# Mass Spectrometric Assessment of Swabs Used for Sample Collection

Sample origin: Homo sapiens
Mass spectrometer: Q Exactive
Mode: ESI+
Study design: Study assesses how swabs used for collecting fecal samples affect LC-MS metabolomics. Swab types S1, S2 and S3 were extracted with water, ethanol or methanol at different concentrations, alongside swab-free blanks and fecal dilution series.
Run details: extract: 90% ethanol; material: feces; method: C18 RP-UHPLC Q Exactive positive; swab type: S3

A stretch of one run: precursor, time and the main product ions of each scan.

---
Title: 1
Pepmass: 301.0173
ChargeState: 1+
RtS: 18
x: [155.0191,173.0292,180.9748,198.9855,199.9866,210.9855,216.9963,221.0505,228.9964,240.9965,282.1343,301.0140]
ab: [21,22,117,999,62,91,173,25,179,47,21,91]

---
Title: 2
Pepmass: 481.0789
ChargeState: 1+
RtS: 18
x: [143.0191,155.0192,173.0293,180.9751,185.0294,198.9858,199.9865,203.0397,210.9863,216.9968,221.0514,228.9972,240.9967,241.9967,252.9955,258.9994,263.0616,282.9969,301.0113,302.0114,319.0191,320.0226]
ab: [29,48,47,114,34,739,51,37,56,120,28,214,216,24,34,94,25,76,999,101,312,38]

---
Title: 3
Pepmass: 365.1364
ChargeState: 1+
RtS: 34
x: [70.0656,243.1000,281.1505,365.1389]
ab: [28,31,107,999]

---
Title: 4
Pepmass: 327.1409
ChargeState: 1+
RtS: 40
x: [70.0658,89.0600,126.0912,145.9526,166.0890,187.0282,205.0377,227.1035,296.1259,327.1429]
ab: [56,87,37,45,40,98,58,84,48,999]

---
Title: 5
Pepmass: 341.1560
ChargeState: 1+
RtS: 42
x: [53.9902,110.0711,117.9122,121.9482,137.0232,204.8729,208.9533,241.1184,318.2528,341.1604]
ab: [52,90,69,75,148,70,106,88,84,999]

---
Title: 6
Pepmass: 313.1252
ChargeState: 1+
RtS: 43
x: [70.0656,101.0599,118.0865,126.8618,131.8218,144.0158,161.1647,181.0491,187.0268,195.0649,215.0582,250.1445,283.1541,313.1256]
ab: [62,71,66,55,44,57,59,59,56,126,78,53,54,999]

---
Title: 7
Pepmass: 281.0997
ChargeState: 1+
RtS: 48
x: [63.0302,85.0286,87.0444,97.0284,196.1336,217.0741,251.0925,281.1000]
ab: [17,57,36,41,31,27,50,999]

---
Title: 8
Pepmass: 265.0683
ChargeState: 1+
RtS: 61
x: [70.0656,79.9774,104.0323,105.0336,116.9859,136.1125,150.9842,212.9850,239.0009,243.2819,260.9718,265.0690]
ab: [67,51,55,101,73,84,132,90,116,62,58,999]

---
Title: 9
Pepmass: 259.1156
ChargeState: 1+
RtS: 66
x: [83.8667,84.0810,86.0600,86.0961,109.0650,123.0813,130.0865,143.1066,212.1648,213.0227,231.0314,240.1584,259.1158]
ab: [56,108,115,74,109,72,107,107,163,84,87,115,999]

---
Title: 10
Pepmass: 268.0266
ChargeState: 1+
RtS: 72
x: [90.9478,105.0336,140.9995,197.0121,209.0776,227.0002,245.0108,246.0137,249.1101,263.0215,268.0260]
ab: [25,25,24,83,60,75,999,65,24,77,20]

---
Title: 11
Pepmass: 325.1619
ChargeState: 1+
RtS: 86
x: [307.1543,325.1631]
ab: [103,999]

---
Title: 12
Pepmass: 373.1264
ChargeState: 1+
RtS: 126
x: [70.0831,72.0813,74.0795,77.0887,151.0389,178.8841,207.9880,278.9048,303.0858,373.1267]
ab: [51,606,53,64,278,62,62,67,246,999]

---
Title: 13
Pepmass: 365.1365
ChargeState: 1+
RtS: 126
x: [168.0738,243.1013,347.1689,348.1755,365.1365]
ab: [22,31,999,29,842]

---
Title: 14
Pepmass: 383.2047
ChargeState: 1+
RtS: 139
x: [58.8965,70.0653,106.9668,120.0150,322.1263,365.1557,365.1953,383.2056]
ab: [20,50,18,20,20,31,41,999]

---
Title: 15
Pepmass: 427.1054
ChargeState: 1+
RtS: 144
x: [110.0979,150.0780,151.0401,197.0254,220.9447,241.0160,243.0542,259.0266,277.0388,296.1612,373.7805,427.1070]
ab: [27,69,36,40,28,862,43,999,54,64,35,402]

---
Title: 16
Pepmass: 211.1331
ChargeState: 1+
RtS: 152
x: [71.0496,81.0703,93.0701,95.0494,95.0858,99.0442,105.0700,107.0858,109.0650,123.0808,125.0601,133.1013,135.0807,151.1120,153.0914,168.0935,175.1122,183.1171,193.1016,193.1226,196.0885,211.1316]
ab: [277,148,267,186,224,999,161,166,329,404,150,504,356,327,447,146,162,206,312,334,214,748]

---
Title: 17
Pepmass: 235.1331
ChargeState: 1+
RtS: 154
x: [69.0339,81.0703,87.0444,95.0491,99.0442,105.0699,107.0859,109.0650,119.0858,143.0861,149.0966,157.1017,159.0807,171.1170,175.1117,177.0911,181.1015,189.0920,189.1286,199.1122,217.1228,235.1314]
ab: [307,70,77,72,89,71,76,81,69,86,75,93,86,188,153,75,192,109,81,999,369,528]

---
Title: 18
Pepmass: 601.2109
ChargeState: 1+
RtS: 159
x: [84.0811,85.0285,122.0790,123.1171,140.0683,159.0653,184.1694,205.0473,213.0738,216.1241,217.1283,299.2069,357.1159,366.9649,483.1645,601.2102]
ab: [128,66,76,101,243,92,127,144,135,319,110,83,312,68,76,999]

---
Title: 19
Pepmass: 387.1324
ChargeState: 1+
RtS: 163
x: [151.0391,167.0705,181.0498,213.0436,231.0543,232.0578,247.0272,249.0649,387.1341]
ab: [30,31,66,251,999,37,61,335,213]

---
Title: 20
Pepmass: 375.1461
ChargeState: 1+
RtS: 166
x: [86.0966,90.9478,107.0851,132.1018,137.0597,141.0001,151.0205,167.0708,177.0547,197.0253,203.0703,214.0293,215.0369,215.1394,216.0404,217.0755,233.0474,235.0853,243.1344,251.0586,357.1335,375.1464]
ab: [183,84,29,40,29,37,104,29,35,33,29,28,999,32,38,118,696,38,43,39,31,388]

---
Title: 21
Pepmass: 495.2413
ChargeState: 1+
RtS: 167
x: [85.0285,86.0963,99.9658,437.2345,495.2429]
ab: [21,26,21,224,999]

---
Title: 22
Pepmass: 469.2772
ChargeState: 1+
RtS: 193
x: [123.0431,171.0329,185.0480,189.0440,197.0483,203.0592,210.1126,215.0598,227.0591,229.0744,241.0752,245.0695,251.1251,263.0762,267.1560,281.1064,299.0856,299.1172,309.1662,335.1974,451.2703,469.2772]
ab: [37,20,62,19,125,35,45,111,77,63,103,194,35,74,21,300,19,135,31,41,139,999]

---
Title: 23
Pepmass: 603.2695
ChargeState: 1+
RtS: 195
x: [167.0702,185.0421,227.0589,245.0698,246.0737,263.0803,264.0843,415.1643,416.1671,440.1438,441.1558]
ab: [59,48,160,999,45,530,30,947,94,32,73]

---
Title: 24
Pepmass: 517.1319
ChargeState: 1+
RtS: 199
x: [69.0396,85.0291,114.1031,119.0858,123.0439,175.0355,192.0648,365.0839,517.1294]
ab: [62,55,76,68,122,74,122,106,999]

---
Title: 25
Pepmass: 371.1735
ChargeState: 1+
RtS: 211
x: [79.0544,81.0700,91.0543,95.0491,107.0492,123.0802,131.0855,137.0599,161.0600,167.0704,175.0755,187.0747,191.0708,211.0639,229.0749,230.0784,247.0854,297.0421,321.1115,371.1748]
ab: [25,28,28,25,52,23,26,30,26,402,193,44,60,71,999,50,385,26,30,49]

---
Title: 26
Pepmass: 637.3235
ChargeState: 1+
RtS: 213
x: [271.1444,285.1597,329.1497,343.1657,344.1734,345.1774,469.2563,512.2408,637.3237]
ab: [73,28,24,329,999,97,62,43,112]

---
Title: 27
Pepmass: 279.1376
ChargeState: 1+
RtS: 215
x: [79.0545,81.0701,107.0492,116.0622,117.0700,123.0441,129.0700,131.0493,132.0571,133.0651,135.0806,145.0650,199.0755,211.0756,223.0757,225.0913,232.1698,233.1732,237.0912,238.0956,251.1071,279.1365]
ab: [44,58,179,70,151,79,70,208,139,61,149,59,111,563,105,402,241,69,688,69,53,999]

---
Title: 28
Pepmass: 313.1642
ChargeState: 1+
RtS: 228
x: [55.0547,67.0546,69.0338,79.0545,81.0701,83.0857,93.0701,97.0649,97.1014,107.0856,125.0599,125.0962,141.0908,143.0703,151.0392,153.0913,169.0863,171.1016,189.1124,277.1439,295.1526,313.1629]
ab: [172,171,130,216,302,254,112,524,730,255,999,888,119,157,719,140,344,127,734,164,286,637]

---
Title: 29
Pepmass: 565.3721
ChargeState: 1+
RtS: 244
x: [81.0338,83.0494,83.0859,89.0598,93.0697,95.0493,97.0649,109.0651,123.0802,137.0596,137.0965,167.0699,181.0487,184.0737,207.0999,279.1541,293.1386,307.1527,336.8020,451.5534,547.2828,565.3778]
ab: [36,69,48,45,51,37,43,35,41,40,38,55,34,60,45,36,37,34,34,36,35,999]

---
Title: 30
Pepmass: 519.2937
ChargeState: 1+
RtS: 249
x: [55.0547,67.0549,81.0702,83.0494,84.0448,85.0645,89.0596,95.0858,98.8679,99.0439,105.0698,107.0857,109.0650,125.0600,125.0962,133.0861,133.1019,137.0600,147.1172,149.0968,346.1620]
ab: [355,351,422,556,346,405,434,372,284,268,322,525,547,336,999,302,348,313,397,532,308]

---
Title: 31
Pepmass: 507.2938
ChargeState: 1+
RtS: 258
x: [81.0700,83.0493,89.0598,93.0699,95.0495,95.0856,97.0650,109.1010,123.0804,125.0961,127.1120,131.0856,133.1013,135.0801,143.1069,149.0961,155.1075,163.1120,171.1168,251.1246,315.2054,333.2158]
ab: [507,514,429,601,898,903,446,455,393,577,488,381,557,412,358,360,373,389,408,496,440,999]

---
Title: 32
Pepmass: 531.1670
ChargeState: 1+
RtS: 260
x: [81.0338,105.0336,130.9789,148.9900,150.9843,163.0756,164.0795,182.9745,191.0157,194.9742,209.0262,212.9847,235.0053,250.9999,253.0158,254.0189,293.0471,311.0573,312.0607,316.0027,317.0068,414.0761]
ab: [46,619,116,77,422,999,134,71,99,55,110,269,442,104,952,79,407,834,75,231,59,45]

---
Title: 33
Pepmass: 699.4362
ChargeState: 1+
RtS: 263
x: [79.0544,81.0337,95.0490,229.0749,241.1103,247.0852,251.0957,269.1061,287.1165,333.1739,351.1850,369.1952,370.1985,387.2057,388.2083]
ab: [24,29,20,133,22,50,35,144,43,88,112,999,99,370,41]

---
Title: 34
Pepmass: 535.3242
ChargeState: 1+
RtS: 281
x: [79.0544,95.0855,99.0445,107.0857,125.0964,143.1070,147.1167,165.0894,184.0740,191.1045,193.1191,249.1469,251.1256,279.1574,290.2120,307.1885,309.1666,333.2029,335.1833,379.2116,419.2399,535.3289]
ab: [46,45,40,85,98,39,39,44,45,81,64,43,83,48,78,46,83,45,90,81,100,999]

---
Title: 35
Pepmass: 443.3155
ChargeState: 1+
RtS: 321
x: [71.0494,81.0701,93.0699,95.0857,105.0701,107.0856,109.1014,119.0858,121.1014,125.0959,127.1121,133.1013,135.1170,145.1014,147.1167,161.1328,175.1121,215.1430,275.1646,339.2328,425.3069,443.3212]
ab: [525,607,558,870,366,805,938,536,999,449,899,361,430,382,425,349,411,333,357,345,754,705]

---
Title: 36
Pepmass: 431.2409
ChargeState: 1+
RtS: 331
x: [69.0702,81.0700,93.0697,95.0856,97.1013,105.0700,107.0856,109.1012,111.0806,121.1013,123.0420,123.1170,125.0964,132.0548,133.0648,135.1168,145.1014,147.1170,159.1174,211.0943,243.1361,431.2364]
ab: [52,137,162,188,81,42,108,86,53,94,88,49,97,110,199,92,47,86,53,271,112,999]

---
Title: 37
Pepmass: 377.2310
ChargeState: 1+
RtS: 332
x: [69.0703,71.0495,93.0700,95.0856,99.0443,99.0807,107.0855,109.1014,119.0855,121.1012,123.0806,125.0960,127.1119,133.1014,135.0805,147.1168,149.0960,157.1010,163.1124,173.1329,189.1267,377.2303]
ab: [126,116,145,159,70,70,212,70,66,142,129,250,156,123,110,67,128,64,132,115,105,999]

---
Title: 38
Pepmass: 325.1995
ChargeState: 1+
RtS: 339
x: [55.0546,67.0547,69.0702,71.0858,81.0701,93.0700,95.0856,99.0804,107.0856,109.1013,121.1014,123.1170,125.0964,133.0649,134.0682,135.1170,141.0910,151.0755,176.0829,177.0877,307.1901,325.1986]
ab: [78,172,140,167,220,162,356,162,121,231,125,74,103,123,82,133,179,99,82,132,143,999]

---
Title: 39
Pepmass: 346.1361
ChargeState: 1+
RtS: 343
x: [56.9653,136.9216,154.9322,172.9429,190.9534,195.9589,208.9640,243.1626,261.1741,323.1200,341.1310,342.1335]
ab: [163,65,246,999,879,22,40,24,20,166,491,35]

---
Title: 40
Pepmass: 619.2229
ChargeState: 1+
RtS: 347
x: [81.0703,105.0335,107.0856,125.0964,149.0599,179.0017,197.0123,215.0232,223.0289,227.1279,249.0444,267.0541,285.0645,327.0548,345.0642,371.0806,389.0914,446.3273,447.3319,451.0375,469.0486,619.2252]
ab: [36,194,36,88,646,192,999,317,159,72,57,499,139,165,38,429,37,264,90,506,274,461]

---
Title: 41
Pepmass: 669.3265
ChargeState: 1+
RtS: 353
x: [79.0547,81.0702,83.0492,83.0856,95.0857,105.0334,105.0696,107.0857,119.0854,121.1014,123.0800,125.0961,131.0854,145.1018,149.0599,227.1279,337.2053,355.2161,373.2269,374.2300,391.2314,430.7255]
ab: [28,62,36,27,45,30,27,35,31,33,28,50,28,35,162,28,122,379,999,153,34,33]

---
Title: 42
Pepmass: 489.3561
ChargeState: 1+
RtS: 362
x: [67.0548,69.0701,81.0702,83.0859,93.0700,95.0857,105.0703,107.0857,109.1014,119.0856,125.0960,127.1120,133.1013,137.0960,145.1012,149.1330,159.1169,163.1119,167.1071,317.1729,471.3496,489.3501]
ab: [95,99,180,65,249,218,93,310,220,71,68,74,85,89,80,69,64,95,70,191,160,999]

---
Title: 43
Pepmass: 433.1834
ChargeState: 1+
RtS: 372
x: [81.0701,93.0701,95.0856,107.0855,121.1013,351.1278,369.1397,387.1517,388.1558,405.1621,406.1659]
ab: [38,34,43,38,32,62,113,999,115,492,44]

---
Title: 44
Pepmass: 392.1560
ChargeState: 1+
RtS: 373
x: [81.0703,93.0701,95.0858,107.0857,121.1013,278.0121,351.1305,369.1424,387.1519,388.1541]
ab: [25,22,24,25,24,41,42,126,999,79]

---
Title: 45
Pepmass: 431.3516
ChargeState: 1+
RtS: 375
x: [57.0703,69.0702,71.0859,81.0702,83.0856,93.0700,95.0857,97.1012,107.0855,109.1014,119.0857,121.1012,123.1172,131.0855,133.1010,135.1171,145.1013,147.1168,149.1329,159.1176,161.1325,431.3581]
ab: [314,390,375,773,340,511,999,364,690,668,405,684,502,423,528,470,437,591,403,502,325,686]

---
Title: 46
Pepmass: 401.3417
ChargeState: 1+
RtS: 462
x: [57.0705,69.0702,71.0859,81.0702,83.0857,85.1014,95.0856,97.1014,105.0697,107.0857,109.1014,121.1014,133.1016,135.1169,159.1169,161.1325,173.1327,187.1483,201.1642,261.1860,341.3212,401.3455]
ab: [428,579,490,631,526,336,767,334,332,512,501,432,550,336,408,410,452,314,350,342,355,999]

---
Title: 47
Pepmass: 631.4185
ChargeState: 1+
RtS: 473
x: [57.0705,71.0859,81.0704,89.0599,95.0860,121.0653,123.1173,133.0862,297.0277,333.1689,385.7404,631.4191]
ab: [116,74,67,127,83,52,51,94,76,68,66,999]

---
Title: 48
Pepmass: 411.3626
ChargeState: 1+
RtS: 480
x: [57.0704,69.0703,71.0859,81.0702,83.0857,93.0701,95.0857,105.0700,107.0856,109.1014,123.1172,133.1014,135.1169,145.1014,147.1171,157.1015,159.1172,161.1325,173.1328,175.1120,393.3531,411.3651]
ab: [201,275,208,370,179,165,524,185,203,325,177,225,159,254,334,321,329,177,167,443,440,999]

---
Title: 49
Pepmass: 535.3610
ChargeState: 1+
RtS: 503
x: [57.0702,66.0006,71.0859,79.0095,85.1011,89.0600,95.0858,122.8328,122.9858,125.0966,459.2518,535.3598]
ab: [44,25,46,23,29,46,39,25,28,32,29,999]

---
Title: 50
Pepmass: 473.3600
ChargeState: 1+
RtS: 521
x: [57.0704,59.0497,67.9073,71.0856,109.1010,111.0797,121.1009,314.7421,385.2884,473.3627]
ab: [66,51,53,55,55,53,66,54,70,999]
